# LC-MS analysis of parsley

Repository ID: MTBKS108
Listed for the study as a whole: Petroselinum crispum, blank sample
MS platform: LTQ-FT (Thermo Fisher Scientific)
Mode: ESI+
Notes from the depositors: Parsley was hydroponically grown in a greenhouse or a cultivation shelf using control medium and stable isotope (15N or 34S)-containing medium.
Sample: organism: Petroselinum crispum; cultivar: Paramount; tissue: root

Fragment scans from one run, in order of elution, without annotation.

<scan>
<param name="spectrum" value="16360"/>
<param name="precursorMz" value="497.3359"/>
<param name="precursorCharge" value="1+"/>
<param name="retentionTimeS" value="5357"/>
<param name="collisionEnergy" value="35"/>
<mass_to_charge>479.4186 185.0772 184.1662</mass_to_charge>
<height>1.00 0.31 0.01</height>
</scan>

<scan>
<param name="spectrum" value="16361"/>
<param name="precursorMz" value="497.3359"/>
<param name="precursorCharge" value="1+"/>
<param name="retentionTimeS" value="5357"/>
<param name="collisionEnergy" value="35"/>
<mass_to_charge>479.4744 480.4564 185.0685 186.1141</mass_to_charge>
<height>1.00 0.47 0.42 0.03</height>
</scan>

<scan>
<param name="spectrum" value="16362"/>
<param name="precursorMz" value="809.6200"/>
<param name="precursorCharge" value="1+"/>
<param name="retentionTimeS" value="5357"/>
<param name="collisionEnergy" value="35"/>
<mass_to_charge>497.4579 419.3552 313.3540 791.7302 479.5717 437.3403 463.3083</mass_to_charge>
<height>1.00 0.18 0.09 0.03 0.03 0.02 0.01</height>
</scan>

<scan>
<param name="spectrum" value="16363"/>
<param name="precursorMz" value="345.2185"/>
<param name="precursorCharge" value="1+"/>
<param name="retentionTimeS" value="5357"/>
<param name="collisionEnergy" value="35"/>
<mass_to_charge>245.0616 247.1375 207.0800 261.1656 187.0891 285.3146 233.0646 205.0579 246.0862 327.2789 221.0476 303.2782 201.2262 235.0717 173.0540 191.1098 219.2752 273.2824 326.3315 275.2537 177.1387 175.1308</mass_to_charge>
<height>1.00 0.61 0.51 0.29 0.27 0.27 0.26 0.23 0.20 0.20 0.18 0.14 0.13 0.12 0.12 0.11 0.08 0.06 0.06 0.06 0.06 0.05</height>
</scan>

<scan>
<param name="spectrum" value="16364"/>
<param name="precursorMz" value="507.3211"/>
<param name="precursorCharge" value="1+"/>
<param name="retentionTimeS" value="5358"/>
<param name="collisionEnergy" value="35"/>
<mass_to_charge>489.4448 365.3616 488.7587 291.1058 463.3928 445.3755 449.4720 498.3712 403.4907 448.3629 349.3000 447.4103 444.6887 461.3690 321.2966 305.2065 375.2522 237.0885 479.3719 361.0904 433.0999 283.3340</mass_to_charge>
<height>1.00 0.84 0.14 0.08 0.06 0.06 0.06 0.05 0.04 0.04 0.04 0.03 0.03 0.03 0.02 0.02 0.02 0.02 0.02 0.02 0.02 0.02</height>
</scan>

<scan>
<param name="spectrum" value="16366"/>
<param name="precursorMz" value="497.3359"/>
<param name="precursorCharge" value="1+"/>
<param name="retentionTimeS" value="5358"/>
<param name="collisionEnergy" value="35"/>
<mass_to_charge>479.4392 185.0505 184.1549</mass_to_charge>
<height>1.00 0.32 0.02</height>
</scan>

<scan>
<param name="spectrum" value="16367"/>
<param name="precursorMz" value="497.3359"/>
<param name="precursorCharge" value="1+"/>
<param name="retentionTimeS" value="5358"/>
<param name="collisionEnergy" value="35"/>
<mass_to_charge>479.4847 185.0262 480.4574 186.0826</mass_to_charge>
<height>1.00 0.47 0.47 0.03</height>
</scan>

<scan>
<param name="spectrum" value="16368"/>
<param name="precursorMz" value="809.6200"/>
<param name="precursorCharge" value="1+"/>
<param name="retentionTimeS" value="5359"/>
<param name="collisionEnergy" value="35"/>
<mass_to_charge>497.4908 419.3412 313.3755 479.4660 791.7852 403.4570 437.3275</mass_to_charge>
<height>1.00 0.15 0.09 0.03 0.02 0.01 0.01</height>
</scan>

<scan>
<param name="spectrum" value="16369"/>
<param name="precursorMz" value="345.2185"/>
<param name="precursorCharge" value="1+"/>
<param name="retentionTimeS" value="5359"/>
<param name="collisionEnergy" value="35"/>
<mass_to_charge>245.1128 247.1431 207.0783 261.1967 285.3326 233.0856 187.1041 205.1044 246.1878 327.2670 221.1018 303.2463 201.0798 173.1654 191.1647 219.0434 235.1897 165.0824 189.1137 215.1435 195.1017 175.0924</mass_to_charge>
<height>1.00 0.67 0.50 0.40 0.34 0.26 0.26 0.23 0.22 0.22 0.19 0.17 0.15 0.13 0.12 0.12 0.11 0.08 0.07 0.07 0.07 0.07</height>
</scan>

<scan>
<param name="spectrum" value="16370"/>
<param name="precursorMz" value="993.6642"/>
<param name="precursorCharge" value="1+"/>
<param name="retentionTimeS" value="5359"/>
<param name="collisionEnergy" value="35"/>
<mass_to_charge>497.3980 479.4134 601.5632 511.5555 974.7454 600.7710 949.8398 498.2520 933.6243</mass_to_charge>
<height>1.00 0.42 0.07 0.05 0.03 0.02 0.02 0.02 0.01</height>
</scan>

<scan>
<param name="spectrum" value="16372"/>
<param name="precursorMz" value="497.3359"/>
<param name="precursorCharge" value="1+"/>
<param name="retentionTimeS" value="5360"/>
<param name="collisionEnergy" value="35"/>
<mass_to_charge>479.4427 185.1095</mass_to_charge>
<height>1.00 0.32</height>
</scan>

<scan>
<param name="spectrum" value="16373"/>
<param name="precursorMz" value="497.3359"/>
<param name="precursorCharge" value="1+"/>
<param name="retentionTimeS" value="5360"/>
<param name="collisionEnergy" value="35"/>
<mass_to_charge>479.4456 185.0326 480.4385 186.0566</mass_to_charge>
<height>1.00 0.39 0.34 0.02</height>
</scan>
